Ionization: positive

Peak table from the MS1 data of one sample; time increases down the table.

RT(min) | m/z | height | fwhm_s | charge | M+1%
15.76 | 568.529 | 7.7e1 | 7 | - | -
15.76 | 554.524 | 6.6e1 | 20 | - | -
15.76 | 632.551 | 6.0e1 | 5 | - | -
15.76 | 616.531 | 5.7e1 | 4 | - | -
15.76 | 100.016 | 3.3e1 | 14 | - | -
15.76 | 765.405 | 2.9e1 | 12 | - | -
15.76 | 685.570 | 1.6e1 | 6 | - | -
15.77 | 590.528 | 6.9e1 | 6 | - | -
15.77 | 471.226 | 6.0e1 | 11 | - | -
15.77 | 579.516 | 4.6e1 | 4 | - | -
15.77 | 512.481 | 4.2e1 | 7 | - | -
15.77 | 542.524 | 4.0e1 | 4 | - | -
15.77 | 619.554 | 4.0e1 | 7 | - | -
15.77 | 398.191 | 3.1e1 | 4 | - | -
15.77 | 939.509 | 2.1e1 | 4 | - | -
15.77 | 472.218 | 2.1e1 | 7 | - | -
15.77 | 504.425 | 1.8e1 | 6 | - | -
15.78 | 548.481 | 5.8e1 | 13 | - | -
15.78 | 975.491 | 4.9e1 | 3 | - | -
15.78 | 406.308 | 4.6e1 | 7 | - | -
15.78 | 813.440 | 3.7e1 | 4 | 1 | 61
15.78 | 661.584 | 3.3e1 | 4 | - | -
15.78 | 492.433 | 1.6e1 | 3 | - | -
15.79 | 562.486 | 6.8e1 | 4 | - | -
15.79 | 522.460 | 5.5e1 | 7 | - | -
15.79 | 630.549 | 5.4e1 | 11 | - | -
15.79 | 664.620 | 4.9e1 | 3 | - | -
15.79 | 658.566 | 4.5e1 | 4 | - | -
15.79 | 356.169 | 3.8e1 | 3 | - | -
15.79 | 688.612 | 3.6e1 | 4 | - | -
15.79 | 595.551 | 3.6e1 | 4 | - | -
15.79 | 521.443 | 2.2e1 | 5 | - | -
15.79 | 693.627 | 1.7e1 | 5 | - | -
15.80 | 581.527 | 5.0e1 | 4 | - | -
15.80 | 520.455 | 3.5e1 | 9 | - | -
15.80 | 614.503 | 3.5e1 | 5 | - | -
15.80 | 587.482 | 3.3e1 | 8 | - | -
15.80 | 927.150 | 2.3e1 | 4 | - | -
15.80 | 559.464 | 2.0e1 | 5 | - | -
15.80 | 301.133 | 1.8e1 | 4 | - | -
15.80 | 391.256 | 1.8e1 | 3 | - | -
15.80 | 508.451 | 4.8e1 | 13 | - | -
15.80 | 510.469 | 4.7e1 | 13 | - | -
15.80 | 647.578 | 3.5e1 | 5 | - | -
15.80 | 617.542 | 3.3e1 | 7 | - | -
15.80 | 542.531 | 2.6e1 | 4 | - | -
15.80 | 613.512 | 2.4e1 | 5 | - | -
15.80 | 758.522 | 2.4e1 | 4 | - | -
15.80 | 245.869 | 2.1e1 | 4 | - | -
15.80 | 468.426 | 2.0e1 | 6 | - | -
15.81 | 662.600 | 6.0e1 | 6 | - | -
15.81 | 529.341 | 5.6e1 | 4 | - | -
15.81 | 607.559 | 4.9e1 | 3 | - | -
15.81 | 652.602 | 4.6e1 | 4 | - | -
15.81 | 628.527 | 4.4e1 | 20 | - | -
15.81 | 555.528 | 3.8e1 | 11 | - | -
15.81 | 537.484 | 3.8e1 | 15 | - | -
15.81 | 612.579 | 3.7e1 | 5 | - | -
15.81 | 645.558 | 3.5e1 | 8 | - | -
15.81 | 633.566 | 3.4e1 | 10 | - | -
15.81 | 649.588 | 3.4e1 | 9 | - | -
15.81 | 496.453 | 3.3e1 | 3 | - | -
15.81 | 672.577 | 3.2e1 | 9 | - | -
15.81 | 506.435 | 3.1e1 | 7 | - | -
15.81 | 535.455 | 2.4e1 | 3 | - | -
15.81 | 573.470 | 2.2e1 | 5 | - | -
15.81 | 313.261 | 2.1e1 | 7 | - | -
15.81 | 767.396 | 1.8e1 | 5 | - | -
15.82 | 550.495 | 7.9e1 | 20 | - | -
15.82 | 574.493 | 5.9e1 | 16 | - | -
15.82 | 565.513 | 4.9e1 | 8 | - | -
15.82 | 243.874 | 4.1e1 | 9 | - | -
15.82 | 532.448 | 3.5e1 | 4 | - | -
15.82 | 601.497 | 3.0e1 | 6 | - | -
15.82 | 556.537 | 2.8e1 | 5 | - | -
15.82 | 597.572 | 2.8e1 | 6 | - | -
15.82 | 145.958 | 2.6e1 | 3 | - | -
15.82 | 527.500 | 2.3e1 | 6 | - | -
15.82 | 726.619 | 1.8e1 | 3 | - | -
15.83 | 588.507 | 5.9e1 | 7 | - | -
15.83 | 648.593 | 5.8e1 | 8 | - | -
15.83 | 441.281 | 5.7e1 | 8 | - | -
15.83 | 540.504 | 5.2e1 | 4 | - | -
15.83 | 623.583 | 4.1e1 | 4 | - | -
15.83 | 659.582 | 3.8e1 | 4 | - | -
15.83 | 692.650 | 3.7e1 | 5 | - | -
15.83 | 551.506 | 3.3e1 | 3 | - | -
15.83 | 539.491 | 3.1e1 | 4 | - | -
15.84 | 567.526 | 4.5e1 | 11 | - | -
15.84 | 140.995 | 4.5e1 | 10 | - | -
15.84 | 556.519 | 3.5e1 | 4 | - | -
15.84 | 518.429 | 2.6e1 | 3 | - | -
15.84 | 714.637 | 2.6e1 | 11 | - | -
15.85 | 184.983 | 7.4e1 | 12 | - | -
15.85 | 524.478 | 6.1e1 | 12 | - | -
15.85 | 616.537 | 5.6e1 | 3 | - | -
15.85 | 575.489 | 4.0e1 | 12 | - | -
15.85 | 534.457 | 3.9e1 | 3 | - | -
15.85 | 611.581 | 3.1e1 | 3 | - | -
15.85 | 675.609 | 2.9e1 | 3 | - | -
15.85 | 706.657 | 2.9e1 | 6 | - | -
15.85 | 523.471 | 2.9e1 | 6 | - | -
15.85 | 572.472 | 2.9e1 | 5 | - | -
15.86 | 548.472 | 6.3e1 | 6 | 1 | 48
15.86 | 602.519 | 5.8e1 | 8 | - | -
15.86 | 560.478 | 4.2e1 | 7 | - | -
15.86 | 498.468 | 4.1e1 | 17 | - | -
15.86 | 555.514 | 3.3e1 | 10 | - | -
15.86 | 514.502 | 2.2e1 | 6 | - | -
15.86 | 485.312 | 6.6e1 | 8 | - | -
15.86 | 636.593 | 6.4e1 | 13 | - | -
15.86 | 646.577 | 5.5e1 | 10 | - | -
15.86 | 581.531 | 4.9e1 | 5 | - | -
15.86 | 690.630 | 4.6e1 | 19 | - | -
15.86 | 563.495 | 4.5e1 | 5 | - | -
15.86 | 539.501 | 3.8e1 | 6 | - | -
15.86 | 702.628 | 3.3e1 | 5 | 1 | 58
15.86 | 937.520 | 3.2e1 | 3 | - | -
15.86 | 615.358 | 2.2e1 | 6 | - | -
15.86 | 706.455 | 1.5e1 | 4 | - | -
15.86 | 301.128 | 1.5e1 | 3 | - | -
15.87 | 638.600 | 5.6e1 | 9 | 1 | 60
15.87 | 658.571 | 4.5e1 | 6 | - | -
15.87 | 628.543 | 4.2e1 | 12 | - | -
15.87 | 666.632 | 3.8e1 | 5 | - | -
15.87 | 601.384 | 3.7e1 | 4 | - | -
15.87 | 677.610 | 3.4e1 | 3 | - | -
15.87 | 561.481 | 3.0e1 | 6 | - | -
15.87 | 633.374 | 2.8e1 | 7 | 1 | 62
15.87 | 528.517 | 2.6e1 | 8 | - | -
15.87 | 927.176 | 2.4e1 | 6 | - | -
15.87 | 383.240 | 2.3e1 | 6 | - | -
15.88 | 674.606 | 4.5e1 | 23 | - | -
15.88 | 512.487 | 3.5e1 | 7 | - | -
15.89 | 144.984 | 6.6e1 | 23 | - | -
15.89 | 380.190 | 5.1e1 | 4 | - | -
15.89 | 676.618 | 5.0e1 | 9 | - | -
15.89 | 572.476 | 3.5e1 | 8 | - | -
15.89 | 694.643 | 3.3e1 | 4 | - | -
15.89 | 146.984 | 3.3e1 | 5 | - | -
15.90 | 590.519 | 8.5e1 | 15 | - | -
15.90 | 632.564 | 6.7e1 | 7 | - | -
15.90 | 660.585 | 5.4e1 | 6 | - | -
15.90 | 507.238 | 5.0e1 | 7 | - | -
15.90 | 581.548 | 4.2e1 | 5 | - | -
15.90 | 637.591 | 3.2e1 | 4 | - | -
15.90 | 613.536 | 2.3e1 | 4 | - | -
15.90 | 492.411 | 2.0e1 | 9 | - | -
15.90 | 101.511 | 1.7e1 | 10 | - | -
15.90 | 619.391 | 1.6e1 | 5 | - | -
15.91 | 630.542 | 6.2e1 | 42 | - | -
15.91 | 644.566 | 4.7e1 | 7 | - | -
15.91 | 526.496 | 4.6e1 | 7 | - | -
15.91 | 688.619 | 3.8e1 | 8 | - | -
15.91 | 704.647 | 2.8e1 | 5 | - | -
15.91 | 442.291 | 1.8e1 | 5 | - | -
15.91 | 596.560 | 6.6e1 | 13 | - | -
15.91 | 815.449 | 3.6e1 | 6 | - | -
15.91 | 563.500 | 3.5e1 | 6 | - | -
15.91 | 704.636 | 3.5e1 | 10 | - | -
15.91 | 575.475 | 3.4e1 | 6 | - | -
15.91 | 413.241 | 2.9e1 | 4 | - | -
15.91 | 511.466 | 2.3e1 | 5 | - | -
15.91 | 558.466 | 2.3e1 | 7 | - | -
15.91 | 110.024 | 1.7e1 | 3 | - | -
15.91 | 115.973 | 1.6e1 | 6 | - | -
15.92 | 576.507 | 8.0e1 | 21 | - | -
15.92 | 591.523 | 4.1e1 | 6 | - | -
15.92 | 521.456 | 2.0e1 | 6 | - | -
15.92 | 527.506 | 1.8e1 | 4 | - | -
15.92 | 681.646 | 1.5e1 | 5 | - | -
15.92 | 365.088 | 1.5e1 | 4 | - | -
15.93 | 622.575 | 7.9e1 | 14 | - | -
15.93 | 565.520 | 3.7e1 | 4 | - | -
15.93 | 631.555 | 3.6e1 | 10 | - | -
15.93 | 496.454 | 3.4e1 | 4 | - | -
15.93 | 520.448 | 3.4e1 | 5 | - | -
15.93 | 569.532 | 3.3e1 | 18 | - | -
15.93 | 633.559 | 3.1e1 | 5 | - | -
15.93 | 354.354 | 2.3e1 | 7 | - | -
15.94 | 441.288 | 8.3e1 | 10 | - | -
15.94 | 595.550 | 5.3e1 | 4 | - | -
15.94 | 609.576 | 5.3e1 | 6 | - | -
15.94 | 534.458 | 4.6e1 | 5 | - | -
15.94 | 605.527 | 4.2e1 | 8 | - | -
15.94 | 631.539 | 3.3e1 | 8 | - | -
15.94 | 675.601 | 2.9e1 | 4 | - | -
15.94 | 484.463 | 2.6e1 | 5 | - | -
15.94 | 464.375 | 2.1e1 | 7 | - | -
15.94 | 927.157 | 1.8e1 | 6 | - | -
15.94 | 740.643 | 1.8e1 | 5 | - | -
15.94 | 468.423 | 1.6e1 | 4 | - | -
15.95 | 662.603 | 5.6e1 | 10 | - | -
15.95 | 617.532 | 3.4e1 | 9 | - | -
15.95 | 561.472 | 2.5e1 | 6 | - | -
15.95 | 715.644 | 2.4e1 | 3 | - | -
15.95 | 141.959 | 2.0e1 | 6 | - | -
15.96 | 608.564 | 8.4e1 | 19 | - | -
15.96 | 638.610 | 5.6e1 | 4 | - | -
15.96 | 686.603 | 3.8e1 | 7 | - | -
15.96 | 633.569 | 3.4e1 | 6 | - | -
15.96 | 223.981 | 2.9e1 | 6 | - | -
15.96 | 146.977 | 2.7e1 | 4 | - | -
15.96 | 643.546 | 2.6e1 | 4 | - | -
15.97 | 552.508 | 8.1e1 | 17 | - | -
15.97 | 648.598 | 6.3e1 | 3 | - | -
15.97 | 548.480 | 6.0e1 | 9 | - | -
15.97 | 540.513 | 5.8e1 | 8 | - | -
15.97 | 635.577 | 4.8e1 | 9 | - | -
15.97 | 663.590 | 3.6e1 | 5 | - | -
15.97 | 603.519 | 3.3e1 | 2 | - | -
15.97 | 413.250 | 3.2e1 | 4 | - | -
15.97 | 555.527 | 3.0e1 | 6 | - | -
15.97 | 615.512 | 3.0e1 | 5 | - | -
15.97 | 485.313 | 2.5e1 | 6 | - | -
15.97 | 513.485 | 2.0e1 | 4 | - | -
15.97 | 667.517 | 1.7e1 | 4 | - | -
15.97 | 571.426 | 1.5e1 | 3 | - | -
15.98 | 184.985 | 6.5e1 | 12 | - | -
15.98 | 574.498 | 5.7e1 | 4 | - | -
15.98 | 565.509 | 4.7e1 | 7 | - | -
15.98 | 560.469 | 4.1e1 | 7 | - | -
15.98 | 702.635 | 3.1e1 | 6 | - | -
15.98 | 146.983 | 2.8e1 | 7 | - | -
15.98 | 186.981 | 2.5e1 | 8 | - | -
15.98 | 511.476 | 2.3e1 | 4 | - | -
15.98 | 657.554 | 2.1e1 | 5 | - | -
15.98 | 937.505 | 2.1e1 | 11 | - | -
15.98 | 506.434 | 1.9e1 | 4 | - | -
15.98 | 316.184 | 1.6e1 | 5 | - | -
15.98 | 492.428 | 1.5e1 | 4 | - | -
15.99 | 592.543 | 8.5e1 | 5 | 1 | 60
15.99 | 554.523 | 6.9e1 | 4 | - | -
15.99 | 615.353 | 5.5e1 | 6 | - | -
15.99 | 435.265 | 3.5e1 | 3 | - | -
15.99 | 600.506 | 3.5e1 | 5 | - | -
16.00 | 633.367 | 6.4e1 | 4 | - | -
16.00 | 649.366 | 5.9e1 | 4 | - | -
16.00 | 616.528 | 5.7e1 | 11 | - | -
16.00 | 664.609 | 5.2e1 | 13 | - | -
16.00 | 616.361 | 5.0e1 | 4 | - | -
16.00 | 181.121 | 3.8e1 | 4 | - | -
16.00 | 140.996 | 3.0e1 | 4 | - | -
16.00 | 661.389 | 2.5e1 | 5 | - | -
16.01 | 250.169 | 6.0e1 | 4 | - | -
16.01 | 705.652 | 1.7e1 | 3 | - | -
16.02 | 607.552 | 5.0e1 | 12 | - | -
16.02 | 595.538 | 4.1e1 | 5 | - | -
16.02 | 228.188 | 3.8e1 | 4 | - | -
16.02 | 586.492 | 3.1e1 | 2 | - | -
16.02 | 439.244 | 3.0e1 | 3 | - | -
16.02 | 275.267 | 2.7e1 | 4 | - | -
16.02 | 576.503 | 7.0e1 | 18 | - | -
16.02 | 550.492 | 6.9e1 | 16 | - | -
16.02 | 662.593 | 5.7e1 | 3 | - | -
16.02 | 587.485 | 2.8e1 | 8 | - | -
16.02 | 693.671 | 1.9e1 | 3 | - | -
16.02 | 478.403 | 1.5e1 | 4 | - | -
16.03 | 619.551 | 8.0e1 | 8 | - | -
16.03 | 144.984 | 7.2e1 | 14 | - | -
16.03 | 332.277 | 6.1e1 | 5 | - | -
16.03 | 678.633 | 4.4e1 | 8 | - | -
16.03 | 350.256 | 3.7e1 | 4 | - | -
16.03 | 629.531 | 3.0e1 | 12 | - | -
16.03 | 583.561 | 2.7e1 | 10 | - | -
16.03 | 525.482 | 2.7e1 | 7 | - | -
16.04 | 619.560 | 8.3e1 | 6 | - | -
16.04 | 222.142 | 6.9e1 | 3 | - | -
16.04 | 554.528 | 6.6e1 | 7 | - | -
16.04 | 273.160 | 3.0e1 | 2 | - | -
16.04 | 545.451 | 1.8e1 | 4 | - | -
16.05 | 616.539 | 5.9e1 | 4 | 1 | 58
16.05 | 522.461 | 5.3e1 | 11 | - | -
16.05 | 652.618 | 4.8e1 | 9 | - | -
16.05 | 656.554 | 3.4e1 | 3 | - | -
16.05 | 494.439 | 2.4e1 | 6 | - | -
16.05 | 226.946 | 2.0e1 | 6 | - | -
16.06 | 622.587 | 7.0e1 | 4 | - | -
16.06 | 638.607 | 5.6e1 | 17 | - | -
16.06 | 581.531 | 5.0e1 | 7 | - | -
16.06 | 614.519 | 4.5e1 | 11 | - | -
16.06 | 575.483 | 4.1e1 | 4 | - | -
16.06 | 661.590 | 3.5e1 | 4 | - | -
16.06 | 555.523 | 3.5e1 | 4 | - | -
16.07 | 510.464 | 5.2e1 | 18 | - | -
16.07 | 676.620 | 5.1e1 | 3 | - | -
16.07 | 526.494 | 4.5e1 | 17 | - | -
16.07 | 542.521 | 2.8e1 | 8 | - | -
16.08 | 811.431 | 6.6e1 | 2 | - | -
16.08 | 623.578 | 5.6e1 | 11 | - | -
16.08 | 540.504 | 5.2e1 | 4 | - | -
16.08 | 665.621 | 3.2e1 | 10 | - | -
16.08 | 572.483 | 2.8e1 | 7 | - | -
16.08 | 482.432 | 2.6e1 | 5 | - | -
16.08 | 528.505 | 2.4e1 | 3 | - | -
16.08 | 568.537 | 7.4e1 | 13 | - | -
16.08 | 660.594 | 6.2e1 | 6 | - | -
16.08 | 605.533 | 4.4e1 | 6 | - | -
16.08 | 549.474 | 2.9e1 | 6 | - | -
16.08 | 146.980 | 2.7e1 | 5 | - | -
16.09 | 588.501 | 5.5e1 | 7 | - | -
16.09 | 548.478 | 5.0e1 | 7 | - | -
16.09 | 565.512 | 4.9e1 | 5 | - | -
16.09 | 574.484 | 4.7e1 | 14 | - | -
16.09 | 637.591 | 4.3e1 | 16 | - | -
16.09 | 804.487 | 2.2e1 | 6 | - | -
16.09 | 301.132 | 1.9e1 | 7 | - | -
16.09 | 628.356 | 1.7e1 | 2 | - | -
16.09 | 112.518 | 1.7e1 | 6 | - | -
16.10 | 618.546 | 7.9e1 | 49 | - | -
16.10 | 672.594 | 4.6e1 | 8 | - | -
16.10 | 649.581 | 4.2e1 | 7 | - | -
16.10 | 692.653 | 3.7e1 | 8 | - | -
16.10 | 631.546 | 3.3e1 | 5 | - | -
16.10 | 547.459 | 2.8e1 | 7 | - | -
16.10 | 383.238 | 2.2e1 | 4 | - | -
16.10 | 518.433 | 2.2e1 | 7 | - | -
16.10 | 699.586 | 1.9e1 | 9 | - | -
16.10 | 470.429 | 1.7e1 | 4 | - | -
16.10 | 485.317 | 1.7e1 | 3 | - | -
16.11 | 538.492 | 7.1e1 | 25 | - | -
16.11 | 652.611 | 5.0e1 | 4 | - | -
16.11 | 704.624 | 3.6e1 | 5 | - | -
16.11 | 633.353 | 3.1e1 | 6 | - | -
16.11 | 141.982 | 3.0e1 | 3 | - | -
16.11 | 182.958 | 2.6e1 | 11 | - | -
16.11 | 685.599 | 1.9e1 | 4 | - | -
16.11 | 406.318 | 1.9e1 | 4 | - | -
16.12 | 562.492 | 5.8e1 | 30 | - | -
16.12 | 617.365 | 5.6e1 | 4 | - | -
16.12 | 601.374 | 5.1e1 | 8 | - | -
16.12 | 143.964 | 4.5e1 | 9 | - | -
16.12 | 600.506 | 3.7e1 | 8 | - | -
16.12 | 667.629 | 2.4e1 | 7 | - | -
16.12 | 145.955 | 1.6e1 | 6 | - | -
16.12 | 497.436 | 1.6e1 | 3 | - | -
16.13 | 634.576 | 7.3e1 | 29 | - | -
16.13 | 624.605 | 5.9e1 | 5 | - | -
16.13 | 184.984 | 5.1e1 | 16 | - | -
16.13 | 601.384 | 4.0e1 | 5 | - | -
16.13 | 670.570 | 3.4e1 | 5 | - | -
16.13 | 229.134 | 3.1e1 | 9 | - | -
16.13 | 140.996 | 3.1e1 | 6 | - | -
16.13 | 397.275 | 3.0e1 | 8 | - | -
16.13 | 597.571 | 2.7e1 | 8 | - | -
16.13 | 541.517 | 2.3e1 | 6 | - | -
16.13 | 486.466 | 1.5e1 | 5 | - | -
16.13 | 579.517 | 4.7e1 | 5 | - | -
16.13 | 659.577 | 2.5e1 | 4 | - | -
16.13 | 669.572 | 1.7e1 | 4 | - | -
16.13 | 471.214 | 1.5e1 | 4 | - | -
16.14 | 591.516 | 4.6e1 | 8 | - | -
16.14 | 570.547 | 3.2e1 | 7 | - | -
16.14 | 716.650 | 2.7e1 | 4 | - | -
16.14 | 572.474 | 2.6e1 | 3 | - | -
16.14 | 782.503 | 2.2e1 | 4 | - | -
16.15 | 648.588 | 7.1e1 | 13 | 1 | 46
16.15 | 674.611 | 4.8e1 | 8 | - | -
16.15 | 702.637 | 3.9e1 | 3 | - | -
16.15 | 508.447 | 3.6e1 | 5 | - | -
16.15 | 626.526 | 3.6e1 | 4 | - | -
16.15 | 498.463 | 3.1e1 | 10 | - | -
16.15 | 728.638 | 2.3e1 | 4 | - | -
16.15 | 506.447 | 2.1e1 | 3 | - | -
16.15 | 641.530 | 1.9e1 | 5 | - | -
16.15 | 740.645 | 1.9e1 | 6 | - | -
16.16 | 599.373 | 6.5e1 | 5 | - | -
16.16 | 512.480 | 4.1e1 | 7 | - | -
16.16 | 688.616 | 4.0e1 | 6 | - | -
16.16 | 707.639 | 2.5e1 | 4 | - | -
16.16 | 158.967 | 2.3e1 | 5 | - | -
16.17 | 338.320 | 7.4e1 | 6 | - | -
16.17 | 599.364 | 6.5e1 | 7 | - | -
16.17 | 644.556 | 6.0e1 | 14 | - | -
16.17 | 674.588 | 5.2e1 | 6 | - | -
16.17 | 593.533 | 5.1e1 | 4 | - | -
16.17 | 250.171 | 4.6e1 | 4 | - | -
16.17 | 577.506 | 4.3e1 | 10 | - | -
16.17 | 615.517 | 3.5e1 | 5 | - | -
16.17 | 584.385 | 3.4e1 | 6 | - | -
16.17 | 589.500 | 3.2e1 | 3 | - | -
16.17 | 537.479 | 3.2e1 | 3 | - | -
16.17 | 671.567 | 2.8e1 | 6 | - | -
16.17 | 649.377 | 1.7e1 | 4 | - | -
16.18 | 610.578 | 6.4e1 | 11 | - | -
16.18 | 413.245 | 4.4e1 | 4 | - | -
16.18 | 542.528 | 2.9e1 | 5 | - | -
16.18 | 549.486 | 2.8e1 | 5 | - | -
16.18 | 659.564 | 2.4e1 | 7 | - | -
16.18 | 525.488 | 2.3e1 | 6 | - | -
16.18 | 612.600 | 2.2e1 | 5 | - | -
16.18 | 541.500 | 2.1e1 | 4 | - | -
16.18 | 383.242 | 2.0e1 | 3 | - | -
16.18 | 484.457 | 2.0e1 | 6 | - | -
16.18 | 559.463 | 2.0e1 | 9 | - | -
16.18 | 504.419 | 2.0e1 | 3 | - | -
16.18 | 533.446 | 1.8e1 | 5 | - | -
16.18 | 927.169 | 1.8e1 | 4 | - | -
16.18 | 102.130 | 1.7e1 | 10 | - | -
16.18 | 673.581 | 1.6e1 | 4 | - | -
